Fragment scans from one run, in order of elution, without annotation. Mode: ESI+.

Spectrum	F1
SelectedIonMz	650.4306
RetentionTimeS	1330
n	m/z (Th)	INTENSITY
1	86.092	44
2	99.040	59
3	124.994	113
4	184.071	97
5	309.268	75
6	311.284	63
7	344.963	53
8	576.523	46
9	632.383	62
10	632.556	70
11	633.396	634
12	634.390	348
13	635.405	65
14	650.435	999

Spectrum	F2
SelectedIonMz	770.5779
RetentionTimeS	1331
n	m/z (Th)	INTENSITY
1	104.105	47
2	107.850	43
3	109.099	40
4	332.287	45
5	628.536	57
6	629.552	235
7	629.718	62
8	630.538	122
9	709.502	59
10	712.145	49
11	714.448	47
12	767.571	112
13	768.571	565
14	770.573	999

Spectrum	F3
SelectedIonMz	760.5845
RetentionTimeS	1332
n	m/z (Th)	INTENSITY
1	98.982	14
2	104.104	24
3	124.997	119
4	184.076	126
5	185.075	10
6	758.568	32
7	760.582	999

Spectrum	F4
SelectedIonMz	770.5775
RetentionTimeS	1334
n	m/z (Th)	INTENSITY
1	95.076	84
2	104.103	87
3	109.094	61
4	125.014	51
5	184.116	46
6	310.310	47
7	379.344	58
8	627.539	141
9	628.537	118
10	629.549	424
11	630.561	176
12	767.578	168
13	768.560	423
14	770.577	999

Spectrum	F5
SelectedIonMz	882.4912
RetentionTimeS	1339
n	m/z (Th)	INTENSITY
1	250.004	660
2	284.988	500
3	310.043	532
4	326.171	548
5	365.952	419
6	478.327	596
7	509.221	999
8	562.275	822
9	563.250	483
10	574.470	580
11	625.517	644
12	659.015	516
13	659.337	500
14	866.466	435

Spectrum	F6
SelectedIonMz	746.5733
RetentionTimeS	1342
n	m/z (Th)	INTENSITY
1	98.985	9
2	104.101	44
3	125.003	15
4	184.078	36
5	421.186	9
6	601.953	9
7	603.522	20
8	604.533	13
9	605.543	157
10	605.824	12
11	606.542	60
12	743.519	29
13	744.557	46
14	746.573	999

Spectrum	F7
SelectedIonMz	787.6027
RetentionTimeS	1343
n	m/z (Th)	INTENSITY
1	95.081	29
2	98.983	15
3	104.106	22
4	124.996	73
5	184.074	36
6	308.341	17
7	481.340	17
8	729.456	16
9	732.542	16
10	735.545	15
11	777.506	19
12	784.571	37
13	785.593	18
14	787.597	999

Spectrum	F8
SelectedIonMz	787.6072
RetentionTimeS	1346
n	m/z (Th)	INTENSITY
1	104.126	17
2	105.120	17
3	124.995	70
4	126.025	20
5	184.071	49
6	201.822	13
7	491.344	14
8	605.474	16
9	732.553	40
10	769.620	16
11	770.520	20
12	784.117	13
13	785.621	15
14	787.602	999

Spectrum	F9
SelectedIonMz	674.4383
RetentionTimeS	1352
n	m/z (Th)	INTENSITY
1	86.090	29
2	98.979	31
3	104.107	18
4	107.044	22
5	125.006	47
6	126.002	26
7	184.087	17
8	306.272	20
9	459.292	31
10	658.381	16
11	660.416	18
12	661.421	42
13	672.475	19
14	674.436	999

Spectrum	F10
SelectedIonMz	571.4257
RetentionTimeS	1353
n	m/z (Th)	INTENSITY
1	97.094	420
2	124.995	336
3	289.156	526
4	293.160	336
5	327.202	778
6	341.343	785
7	342.340	343
8	353.197	328
9	371.224	999
10	373.227	633
11	397.257	328
12	437.813	366
13	441.249	389
14	564.338	549

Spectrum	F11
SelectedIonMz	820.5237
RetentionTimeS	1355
n	m/z (Th)	INTENSITY
1	184.111	593
2	308.172	890
3	312.149	999
4	378.364	515
5	389.307	796
6	395.198	671
7	441.257	671
8	482.253	796
9	630.888	640
10	649.533	687
11	761.476	484
12	762.465	546
13	763.555	593
14	810.609	593

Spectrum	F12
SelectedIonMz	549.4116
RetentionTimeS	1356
n	m/z (Th)	INTENSITY
1	104.105	343
2	111.112	349
3	113.057	325
4	124.992	411
5	133.080	809
6	298.333	999
7	309.188	490
8	341.333	380
9	439.064	380
10	448.401	337
11	503.315	956
12	504.326	306
13	541.388	362
14	547.333	490

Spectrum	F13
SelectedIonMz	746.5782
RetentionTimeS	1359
n	m/z (Th)	INTENSITY
1	95.067	14
2	104.097	13
3	125.002	57
4	184.075	25
5	310.294	20
6	529.665	12
7	547.341	15
8	603.533	44
9	605.547	166
10	606.545	79
11	607.568	40
12	743.547	70
13	744.576	122
14	746.573	999

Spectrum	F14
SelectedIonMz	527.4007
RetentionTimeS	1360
n	m/z (Th)	INTENSITY
1	111.122	247
2	133.085	999
3	265.169	417
4	309.211	311
5	309.685	323
6	327.208	899
7	353.239	276
8	359.192	264
9	384.341	253
10	385.340	247
11	386.354	311
12	397.248	294
13	415.249	388
14	503.312	511

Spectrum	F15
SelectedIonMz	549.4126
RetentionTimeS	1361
n	m/z (Th)	INTENSITY
1	126.005	713
2	133.078	414
3	265.249	756
4	282.266	671
5	283.165	542
6	311.199	657
7	327.204	642
8	341.326	999
9	344.061	557
10	406.237	471
11	416.257	442
12	418.297	542
13	441.359	742
14	533.452	614

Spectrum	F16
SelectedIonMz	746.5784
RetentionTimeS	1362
n	m/z (Th)	INTENSITY
1	104.120	13
2	124.997	95
3	184.077	65
4	270.711	16
5	370.337	14
6	605.545	224
7	606.559	78
8	607.555	25
9	608.570	17
10	727.626	16
11	743.560	40
12	744.576	111
13	744.792	15
14	746.577	999

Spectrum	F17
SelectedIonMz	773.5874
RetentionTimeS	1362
n	m/z (Th)	INTENSITY
1	104.106	43
2	124.999	44
3	184.077	46
4	284.073	18
5	313.259	23
6	336.281	21
7	454.265	20
8	562.292	24
9	662.947	22
10	666.793	20
11	681.401	19
12	718.726	26
13	764.602	18
14	773.591	999

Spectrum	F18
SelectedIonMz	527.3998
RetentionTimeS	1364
n	m/z (Th)	INTENSITY
1	117.068	284
2	133.081	999
3	142.162	384
4	283.176	277
5	303.751	430
6	327.200	960
7	328.212	284
8	342.336	284
9	353.228	277
10	355.812	323
11	387.264	369
12	459.267	584
13	519.459	377
14	525.283	392

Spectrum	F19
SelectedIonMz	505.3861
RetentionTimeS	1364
n	m/z (Th)	INTENSITY
1	93.082	173
2	133.084	324
3	260.169	185
4	275.138	185
5	297.328	124
6	353.247	170
7	365.263	999
8	365.715	136
9	371.204	136
10	441.252	215
11	473.458	132
12	479.352	155
13	481.260	143
14	503.326	128

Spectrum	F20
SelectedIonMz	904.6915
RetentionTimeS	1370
n	m/z (Th)	INTENSITY
1	104.102	999
2	125.016	530
3	283.997	456
4	306.987	407
5	324.995	579
6	341.346	592
7	470.311	469
8	552.202	789
9	571.178	542
10	599.601	456
11	602.022	518
12	806.538	407
13	810.507	419
14	890.895	456

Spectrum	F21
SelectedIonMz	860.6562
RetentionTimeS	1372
n	m/z (Th)	INTENSITY
1	133.088	638
2	262.268	409
3	265.293	421
4	270.002	626
5	284.981	566
6	306.986	481
7	341.308	566
8	342.305	385
9	501.905	470
10	519.519	819
11	575.990	578
12	627.547	626
13	844.649	999
14	860.651	842

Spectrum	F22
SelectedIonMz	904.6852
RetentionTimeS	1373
n	m/z (Th)	INTENSITY
1	112.110	524
2	131.062	410
3	133.081	999
4	297.092	491
5	306.968	573
6	356.090	393
7	359.045	475
8	374.785	377
9	376.992	573
10	453.286	672
11	462.128	704
12	498.149	672
13	570.312	393
14	766.392	442

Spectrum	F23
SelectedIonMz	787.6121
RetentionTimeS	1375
n	m/z (Th)	INTENSITY
1	97.087	25
2	121.096	24
3	125.000	59
4	184.075	129
5	185.101	33
6	209.142	26
7	364.347	22
8	649.504	27
9	691.726	23
10	731.490	43
11	747.484	51
12	758.731	24
13	771.591	52
14	787.611	999

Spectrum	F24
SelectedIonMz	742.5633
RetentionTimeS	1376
n	m/z (Th)	INTENSITY
1	98.971	16
2	104.105	18
3	125.001	127
4	184.071	58
5	329.299	14
6	502.308	21
7	599.487	14
8	603.531	44
9	604.535	13
10	605.550	80
11	606.525	13
12	735.585	13
13	740.500	133
14	742.564	999

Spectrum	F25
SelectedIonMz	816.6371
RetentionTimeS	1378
n	m/z (Th)	INTENSITY
1	124.993	110
2	133.084	113
3	147.010	125
4	185.078	118
5	580.404	110
6	760.561	301
7	760.747	214
8	761.593	174
9	782.561	195
10	799.608	129
11	800.609	153
12	801.642	113
13	808.578	129
14	816.640	999

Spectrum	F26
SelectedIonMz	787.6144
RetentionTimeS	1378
n	m/z (Th)	INTENSITY
1	104.112	81
2	120.959	27
3	125.005	56
4	125.127	29
5	184.077	61
6	328.109	23
7	342.322	23
8	548.326	28
9	580.431	26
10	649.523	25
11	731.505	42
12	732.525	35
13	769.647	31
14	787.607	999

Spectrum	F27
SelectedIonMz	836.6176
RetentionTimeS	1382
n	m/z (Th)	INTENSITY
1	86.094	116
2	124.992	88
3	143.009	76
4	184.088	164
5	237.949	88
6	305.306	84
7	341.277	101
8	393.028	80
9	614.650	88
10	627.582	78
11	652.522	78
12	655.454	103
13	782.573	105
14	836.610	999

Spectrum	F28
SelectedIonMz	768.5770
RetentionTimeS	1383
n	m/z (Th)	INTENSITY
1	124.999	70
2	184.075	86
3	341.303	64
4	627.530	689
5	628.536	292
6	629.539	75
7	768.583	999

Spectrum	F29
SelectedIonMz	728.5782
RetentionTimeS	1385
n	m/z (Th)	INTENSITY
1	125.000	50
2	133.088	71
3	184.068	89
4	337.269	588
5	338.280	78
6	339.272	55
7	341.337	54
8	392.288	160
9	587.521	102
10	588.533	83
11	711.556	292
12	712.570	135
13	726.486	56
14	728.575	999

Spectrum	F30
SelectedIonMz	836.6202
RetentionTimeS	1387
n	m/z (Th)	INTENSITY
1	110.065	401
2	185.075	411
3	572.342	450
4	596.330	999
5	652.541	372
6	653.502	587
7	654.481	500
8	654.734	392
9	655.443	401
10	782.553	490
11	782.651	490
12	783.529	470
13	822.595	382
14	833.550	401

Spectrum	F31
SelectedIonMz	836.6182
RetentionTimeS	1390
n	m/z (Th)	INTENSITY
1	91.051	201
2	95.079	171
3	106.118	175
4	125.007	192
5	184.065	256
6	185.086	222
7	437.460	175
8	596.323	316
9	651.526	222
10	653.521	192
11	761.574	213
12	783.589	218
13	833.213	175
14	836.618	999

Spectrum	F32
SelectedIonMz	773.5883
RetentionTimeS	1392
n	m/z (Th)	INTENSITY
1	86.095	13
2	100.983	13
3	112.120	13
4	124.999	64
5	184.078	59
6	294.306	14
7	385.272	169
8	386.266	21
9	392.287	55
10	635.534	49
11	636.533	16
12	677.495	17
13	757.567	13
14	773.585	999

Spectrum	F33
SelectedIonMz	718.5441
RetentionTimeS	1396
n	m/z (Th)	INTENSITY
1	577.512	999
2	578.513	419
3	579.528	94
4	701.482	48
5	716.476	62
6	718.552	510

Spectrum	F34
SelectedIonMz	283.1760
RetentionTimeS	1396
n	m/z (Th)	INTENSITY
1	89.048	999
2	118.066	400
3	154.042	693
4	226.946	400

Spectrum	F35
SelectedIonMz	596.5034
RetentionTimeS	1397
n	m/z (Th)	INTENSITY
1	124.996	116
2	309.209	65
3	327.198	165
4	328.178	93
5	339.217	66
6	341.342	268
7	385.359	91
8	413.268	86
9	494.207	93
10	535.479	84
11	579.481	999
12	580.493	189
13	581.493	119
14	594.353	195

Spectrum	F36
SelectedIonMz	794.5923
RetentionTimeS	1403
n	m/z (Th)	INTENSITY
1	107.093	25
2	124.998	77
3	184.085	70
4	650.533	24
5	653.542	92
6	654.542	168
7	655.540	49
8	709.665	30
9	736.462	43
10	738.481	26
11	758.562	51
12	780.546	43
13	781.543	44
14	794.594	999

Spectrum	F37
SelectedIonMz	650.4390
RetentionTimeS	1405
n	m/z (Th)	INTENSITY
1	91.049	17
2	98.981	28
3	104.105	60
4	124.996	112
5	184.073	24
6	264.260	17
7	309.295	18
8	583.667	19
9	583.878	19
10	633.407	30
11	647.422	28
12	648.434	54
13	648.639	33
14	650.439	999

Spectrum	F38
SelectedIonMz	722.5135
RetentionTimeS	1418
n	m/z (Th)	INTENSITY
1	284.718	615
2	285.210	622
3	395.249	392
4	412.285	476
5	435.298	999
6	453.331	384
7	470.306	407
8	470.412	384
9	493.331	860
10	528.369	438
11	626.465	400
12	719.584	776
13	720.575	384
14	722.514	684

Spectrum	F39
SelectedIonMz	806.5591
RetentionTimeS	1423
n	m/z (Th)	INTENSITY
1	98.993	189
2	104.100	321
3	109.096	202
4	111.117	233
5	178.817	308
6	184.086	374
7	598.821	246
8	650.437	832
9	651.430	907
10	690.470	286
11	737.070	312
12	747.461	246
13	803.999	207
14	806.571	999

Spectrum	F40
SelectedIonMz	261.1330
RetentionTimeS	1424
n	m/z (Th)	INTENSITY
1	111.038	118
2	144.970	70
3	187.019	39
4	261.134	999

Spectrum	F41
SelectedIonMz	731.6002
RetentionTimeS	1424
n	m/z (Th)	INTENSITY
1	124.992	97
2	184.073	56
3	359.926	51
4	587.535	53
5	589.552	69
6	590.567	118
7	629.327	59
8	646.588	52
9	690.397	52
10	712.567	85
11	715.508	59
12	728.580	225
13	729.600	139
14	731.599	999

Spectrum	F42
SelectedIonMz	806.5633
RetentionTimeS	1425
n	m/z (Th)	INTENSITY
1	104.108	162
2	109.106	200
3	125.007	373
4	184.079	358
5	272.241	185
6	302.798	196
7	313.712	181
8	467.257	166
9	625.560	219
10	650.428	999
11	651.439	961
12	748.467	321
13	789.570	238
14	804.101	204

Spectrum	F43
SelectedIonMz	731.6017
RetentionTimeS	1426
n	m/z (Th)	INTENSITY
1	98.980	40
2	125.003	76
3	184.075	103
4	279.179	40
5	326.269	40
6	337.248	46
7	423.005	48
8	547.341	43
9	589.556	42
10	590.568	77
11	711.543	43
12	728.602	144
13	729.568	124
14	731.600	999

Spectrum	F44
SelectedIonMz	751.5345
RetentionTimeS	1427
n	m/z (Th)	INTENSITY
1	105.079	262
2	276.211	557
3	284.699	599
4	285.202	258
5	343.325	272
6	364.271	442
7	389.307	999
8	528.377	304
9	529.376	299
10	591.384	331
11	611.532	262
12	627.424	262
13	700.459	267
14	749.543	258

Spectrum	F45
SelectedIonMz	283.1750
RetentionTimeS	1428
n	m/z (Th)	INTENSITY
1	45.076	392
2	52.684	678
3	276.008	999

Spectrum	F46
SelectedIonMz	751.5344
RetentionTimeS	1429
n	m/z (Th)	INTENSITY
1	319.211	536
2	337.215	500
3	342.742	789
4	364.259	550
5	389.302	999
6	410.261	659
7	435.297	731
8	512.321	594
9	528.376	666
10	626.434	463
11	644.460	673
12	702.489	528
13	749.575	601
14	751.545	550

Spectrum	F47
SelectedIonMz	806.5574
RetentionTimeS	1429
n	m/z (Th)	INTENSITY
1	104.106	149
2	117.084	158
3	124.992	218
4	184.087	224
5	347.270	146
6	482.355	144
7	625.521	152
8	650.434	428
9	651.444	571
10	652.448	313
11	695.989	146
12	749.425	135
13	780.521	164
14	806.560	999

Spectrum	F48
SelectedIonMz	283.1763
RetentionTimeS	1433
n	m/z (Th)	INTENSITY
1	133.083	972
2	253.016	999

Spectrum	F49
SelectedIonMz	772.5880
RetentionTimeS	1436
n	m/z (Th)	INTENSITY
1	124.994	55
2	184.067	53
3	353.319	33
4	385.333	33
5	540.306	35
6	561.457	38
7	631.593	54
8	743.275	33
9	756.567	156
10	756.796	32
11	757.575	118
12	758.569	34
13	765.804	89
14	772.586	999

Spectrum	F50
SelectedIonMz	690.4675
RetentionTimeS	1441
n	m/z (Th)	INTENSITY
1	104.110	24
2	124.997	76
3	184.073	36
4	342.122	9
5	496.346	13
6	504.299	8
7	631.365	9
8	632.864	9
9	673.428	11
10	675.417	8
11	676.441	10
12	686.848	7
13	688.404	19
14	690.468	999

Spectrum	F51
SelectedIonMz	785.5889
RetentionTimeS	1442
n	m/z (Th)	INTENSITY
1	104.101	61
2	124.999	121
3	184.070	157
4	364.980	15
5	455.896	13
6	522.778	14
7	523.331	13
8	527.286	14
9	575.496	23
10	611.453	16
11	628.611	16
12	644.435	13
13	771.567	17
14	785.585	999

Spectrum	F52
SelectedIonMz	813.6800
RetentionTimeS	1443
n	m/z (Th)	INTENSITY
1	125.003	49
2	184.072	50
3	758.561	999
4	759.575	221

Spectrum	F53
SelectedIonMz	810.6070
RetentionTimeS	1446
n	m/z (Th)	INTENSITY
1	91.049	36
2	104.102	98
3	124.997	382
4	126.000	72
5	184.073	169
6	342.304	45
7	387.277	27
8	493.317	28
9	627.540	49
10	733.992	38
11	779.983	49
12	795.649	40
13	808.787	26
14	810.600	999

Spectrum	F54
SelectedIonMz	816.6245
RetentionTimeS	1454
n	m/z (Th)	INTENSITY
1	115.069	51
2	124.994	157
3	184.071	88
4	308.267	46
5	309.229	55
6	329.256	68
7	496.355	54
8	714.551	50
9	758.567	781
10	759.197	47
11	759.566	999
12	760.581	400
13	761.573	53
14	800.595	91

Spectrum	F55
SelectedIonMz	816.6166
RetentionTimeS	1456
n	m/z (Th)	INTENSITY
1	104.106	59
2	115.070	93
3	147.978	61
4	313.721	69
5	314.225	54
6	673.473	81
7	688.511	61
8	709.494	65
9	757.967	62
10	758.556	748
11	759.572	999
12	760.571	270
13	761.595	97
14	800.642	93

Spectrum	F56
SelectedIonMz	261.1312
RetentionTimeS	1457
n	m/z (Th)	INTENSITY
1	168.130	27
2	261.129	999

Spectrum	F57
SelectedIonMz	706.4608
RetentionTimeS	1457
n	m/z (Th)	INTENSITY
1	104.101	46
2	650.417	45
3	661.464	66
4	687.447	61
5	688.427	64
6	689.464	999
7	690.470	408
8	691.460	101
9	703.532	100
10	704.493	123

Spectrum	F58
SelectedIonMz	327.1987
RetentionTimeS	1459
n	m/z (Th)	INTENSITY
1	128.152	288
2	223.079	372
3	240.124	305
4	264.261	381
5	278.700	229
6	283.172	999
7	284.168	203
8	286.067	364
9	291.107	220

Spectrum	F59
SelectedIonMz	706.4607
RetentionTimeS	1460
n	m/z (Th)	INTENSITY
1	564.369	44
2	592.353	48
3	619.439	48
4	661.448	42
5	687.469	121
6	688.448	119
7	689.462	999
8	690.458	279
9	691.469	88
10	703.546	54
11	704.498	290

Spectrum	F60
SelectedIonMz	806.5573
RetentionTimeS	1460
n	m/z (Th)	INTENSITY
1	98.979	260
2	104.107	714
3	125.003	953
4	184.070	500
5	432.743	357
6	650.441	999
7	651.437	800
8	652.437	545
9	653.586	270
10	677.321	301
11	690.462	331
12	691.469	469
13	780.556	500
14	806.557	443

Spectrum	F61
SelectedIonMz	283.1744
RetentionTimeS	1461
n	m/z (Th)	INTENSITY
1	91.047	999
2	94.948	611
3	116.042	684
4	119.977	314
5	147.133	574
6	234.773	888
7	257.068	222
8	262.966	426
9	275.119	389

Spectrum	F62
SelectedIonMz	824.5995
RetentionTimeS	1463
n	m/z (Th)	INTENSITY
1	104.128	588
2	262.193	999
3	291.218	616
4	293.218	657
5	313.190	616
6	342.738	657
7	416.325	616
8	465.358	780
9	487.861	671
10	513.339	588
11	662.474	931
12	695.399	671
13	700.469	903
14	760.518	671

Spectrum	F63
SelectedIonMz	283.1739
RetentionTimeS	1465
n	m/z (Th)	INTENSITY
1	105.026	976
2	118.058	186
3	122.993	999
4	172.051	883
5	184.035	558
6	209.908	279

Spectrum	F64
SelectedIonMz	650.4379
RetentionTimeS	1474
n	m/z (Th)	INTENSITY
1	95.083	8
2	98.985	13
3	104.108	30
4	124.998	44
5	184.080	16
6	264.259	7
7	341.127	7
8	382.147	8
9	477.357	8
10	497.337	7
11	586.400	8
12	633.396	8
13	648.419	66
14	650.436	999

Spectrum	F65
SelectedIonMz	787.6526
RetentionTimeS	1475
n	m/z (Th)	INTENSITY
1	98.990	45
2	99.991	44
3	104.102	48
4	124.991	99
5	134.081	43
6	184.079	91
7	345.231	41
8	460.328	64
9	603.542	44
10	724.582	39
11	745.562	53
12	771.576	58
13	772.510	56
14	787.645	999

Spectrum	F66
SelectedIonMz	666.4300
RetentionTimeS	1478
n	m/z (Th)	INTENSITY
1	124.993	203
2	184.071	412
3	341.120	224
4	438.238	200
5	466.248	238
6	537.342	424
7	550.349	379
8	606.385	279
9	621.417	543
10	647.420	455
11	648.417	417
12	649.428	999
13	650.421	594
14	664.452	975

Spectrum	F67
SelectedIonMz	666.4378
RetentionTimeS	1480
n	m/z (Th)	INTENSITY
1	124.999	227
2	184.072	233
3	341.134	238
4	537.338	639
5	538.338	290
6	550.350	373
7	606.390	238
8	621.435	548
9	647.419	447
10	648.419	388
11	649.437	999
12	650.428	399
13	664.443	546
14	666.446	256

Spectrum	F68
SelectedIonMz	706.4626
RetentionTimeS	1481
n	m/z (Th)	INTENSITY
1	124.996	103
2	184.073	73
3	619.424	44
4	620.404	45
5	662.436	46
6	687.441	174
7	688.459	74
8	689.459	999
9	689.686	55
10	690.463	397
11	691.471	69
12	704.490	321
13	706.466	105

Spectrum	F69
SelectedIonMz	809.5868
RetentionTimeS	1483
n	m/z (Th)	INTENSITY
1	98.976	181
2	104.103	513
3	115.083	118
4	117.092	86
5	124.996	677
6	184.075	999
7	185.080	114
8	287.179	131
9	453.294	89
10	586.413	97
11	627.524	122
12	702.486	93
13	704.488	81
14	751.548	76

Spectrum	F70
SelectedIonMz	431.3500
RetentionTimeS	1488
n	m/z (Th)	INTENSITY
1	97.099	143
2	109.114	143
3	119.084	192
4	135.078	143
5	137.122	162
6	171.173	136
7	277.165	207
8	373.313	219
9	385.365	139
10	412.369	147
11	413.333	158
12	415.243	268
13	429.354	999
14	431.345	897

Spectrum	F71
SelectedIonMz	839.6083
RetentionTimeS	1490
n	m/z (Th)	INTENSITY
1	184.071	615
2	291.231	604
3	370.249	527
4	475.289	999
5	524.382	604
6	533.429	516
7	589.378	648
8	591.369	714
9	661.508	670
10	707.485	692
11	765.482	692
12	784.559	702
13	823.539	922
14	839.610	933

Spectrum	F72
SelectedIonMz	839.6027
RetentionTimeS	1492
n	m/z (Th)	INTENSITY
1	115.076	999
2	184.067	670
3	258.166	743
4	275.188	634
5	352.245	597
6	401.805	561
7	475.292	999
8	495.397	646
9	533.355	561
10	662.448	585
11	707.443	658
12	769.568	609
13	784.569	670
14	823.538	841

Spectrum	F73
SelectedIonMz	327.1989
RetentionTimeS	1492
n	m/z (Th)	INTENSITY
1	97.060	201
2	120.084	233
3	185.068	127
4	256.260	151
5	268.068	127
6	280.094	131
7	283.174	999

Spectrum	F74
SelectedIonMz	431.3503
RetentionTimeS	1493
n	m/z (Th)	INTENSITY
1	110.065	444
2	133.077	367
3	167.070	632
4	262.191	350
5	263.163	401
6	311.290	359
7	328.063	342
8	333.283	367
9	375.284	410
10	378.789	384
11	385.244	384
12	415.241	427
13	416.234	461
14	429.339	999

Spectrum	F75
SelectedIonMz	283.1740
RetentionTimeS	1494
n	m/z (Th)	INTENSITY
1	96.078	239
2	114.088	281
3	116.041	317
4	133.079	999
5	134.877	63
6	135.172	49
7	141.025	260
8	168.012	190
9	257.066	260
10	283.172	63

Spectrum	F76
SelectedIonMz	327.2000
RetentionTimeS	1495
n	m/z (Th)	INTENSITY
1	271.097	266
2	280.086	120
3	283.170	999
4	284.162	166
5	287.347	53
6	325.298	220

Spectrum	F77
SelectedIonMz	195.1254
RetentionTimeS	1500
n	m/z (Th)	INTENSITY
1	75.876	999
2	93.062	351

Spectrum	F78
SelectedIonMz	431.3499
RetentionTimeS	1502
n	m/z (Th)	INTENSITY
1	93.063	172
2	105.072	241
3	108.072	195
4	121.066	165
5	305.222	142
6	311.169	161
7	349.170	172
8	377.300	145
9	386.325	172
10	403.351	234
11	415.251	471
12	415.395	199
13	429.304	299
14	431.350	999

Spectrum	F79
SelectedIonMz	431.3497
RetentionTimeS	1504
n	m/z (Th)	INTENSITY
1	109.061	117
2	131.084	100
3	133.069	164
4	150.093	96
5	191.064	121
6	305.200	181
7	306.211	136
8	315.214	98
9	334.239	94
10	371.302	108
11	413.349	104
12	414.327	100
13	429.373	321
14	431.345	999

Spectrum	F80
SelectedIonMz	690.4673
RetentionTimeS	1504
n	m/z (Th)	INTENSITY
1	125.008	47
2	184.080	40
3	309.271	20
4	339.293	22
5	366.202	20
6	370.331	25
7	395.258	20
8	453.203	21
9	503.296	97
10	534.919	26
11	551.387	21
12	675.436	32
13	688.466	97
14	690.471	999

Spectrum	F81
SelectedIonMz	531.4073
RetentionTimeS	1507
n	m/z (Th)	INTENSITY
1	101.070	80
2	103.035	92
3	104.999	263
4	269.217	68
5	330.276	60
6	345.210	189
7	346.204	64
8	389.265	999
9	390.268	236
10	391.278	376
11	391.439	53
12	392.277	73
13	431.346	55
14	531.414	139

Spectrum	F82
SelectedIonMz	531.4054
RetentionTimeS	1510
n	m/z (Th)	INTENSITY
1	102.063	43
2	103.038	101
3	105.064	48
4	269.230	42
5	270.218	59
6	345.207	41
7	389.269	999
8	390.268	165
9	391.277	134

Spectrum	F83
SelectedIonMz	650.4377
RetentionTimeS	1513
n	m/z (Th)	INTENSITY
1	104.108	24
2	124.995	37
3	184.067	42
4	292.228	19
5	314.951	22
6	322.172	19
7	340.744	23
8	359.758	21
9	528.359	19
10	569.350	19
11	613.496	20
12	648.426	90
13	648.584	35
14	650.443	999

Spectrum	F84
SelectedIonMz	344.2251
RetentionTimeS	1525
n	m/z (Th)	INTENSITY
1	121.067	66
2	133.080	327
3	283.169	366
4	284.171	41
5	327.199	999
6	328.206	256
7	329.221	96
8	342.258	75

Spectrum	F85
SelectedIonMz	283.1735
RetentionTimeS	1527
n	m/z (Th)	INTENSITY
1	105.059	304
2	107.969	956
3	116.042	760
4	125.037	999

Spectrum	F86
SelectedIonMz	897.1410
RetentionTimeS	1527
n	m/z (Th)	INTENSITY
1	275.263	300
2	285.710	360
3	313.188	300
4	325.196	451
5	442.288	383
6	470.309	518
7	475.292	699
8	533.321	999
9	535.417	300
10	591.360	353
11	592.362	300
12	649.407	323
13	705.456	346
14	707.457	511

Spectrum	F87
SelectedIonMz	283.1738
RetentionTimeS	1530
n	m/z (Th)	INTENSITY
1	115.040	656
2	117.057	716
3	125.007	537
4	133.083	999
5	250.906	104

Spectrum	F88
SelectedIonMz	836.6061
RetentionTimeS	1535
n	m/z (Th)	INTENSITY
1	118.091	638
2	300.344	708
3	349.244	763
4	437.372	652
5	458.811	819
6	462.982	721
7	535.317	666
8	540.393	846
9	591.420	763
10	592.426	680
11	652.935	860
12	661.449	999
13	702.508	721
14	789.006	749

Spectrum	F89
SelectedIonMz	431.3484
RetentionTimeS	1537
n	m/z (Th)	INTENSITY
1	137.056	111
2	167.069	136
3	273.180	145
4	305.201	130
5	317.233	104
6	342.294	161
7	361.270	114
8	371.245	104
9	388.350	158
10	389.297	126
11	398.159	120
12	413.339	228
13	429.364	790
14	431.354	999

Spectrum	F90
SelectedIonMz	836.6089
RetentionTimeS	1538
n	m/z (Th)	INTENSITY
1	98.065	347
2	115.113	376
3	117.087	730
4	291.211	376
5	395.258	496
6	500.378	411
7	511.464	319
8	538.351	383
9	551.383	340
10	593.421	354
11	620.512	340
12	644.443	999
13	726.523	340
14	760.521	305

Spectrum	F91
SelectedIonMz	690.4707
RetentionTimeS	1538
n	m/z (Th)	INTENSITY
1	124.995	107
2	171.118	36
3	285.197	32
4	319.231	35
5	324.305	39
6	346.087	37
7	440.362	33
8	481.195	43
9	503.317	63
10	544.382	41
11	556.961	35
12	687.021	35
13	688.461	82
14	690.472	999

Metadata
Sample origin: Homo sapiens
Instrument: micrOTOF-Q II
Study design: Hospitalized patients with moderate or severe COVID-19 were enrolled in a randomized trial of chloroquine plus placebo versus chloroquine plus colchicine. Blood samples were profiled by LC-MS metabolomics to describe the clinical profile and systemic inflammation.
Material: blood
Extract: acetonitrile-methanol (1:1)
Clinical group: COVID-19 (SARS-CoV-2), hospitalized
Method: reverse phase C18, ESI positive, micrOTOF-Q II
Project: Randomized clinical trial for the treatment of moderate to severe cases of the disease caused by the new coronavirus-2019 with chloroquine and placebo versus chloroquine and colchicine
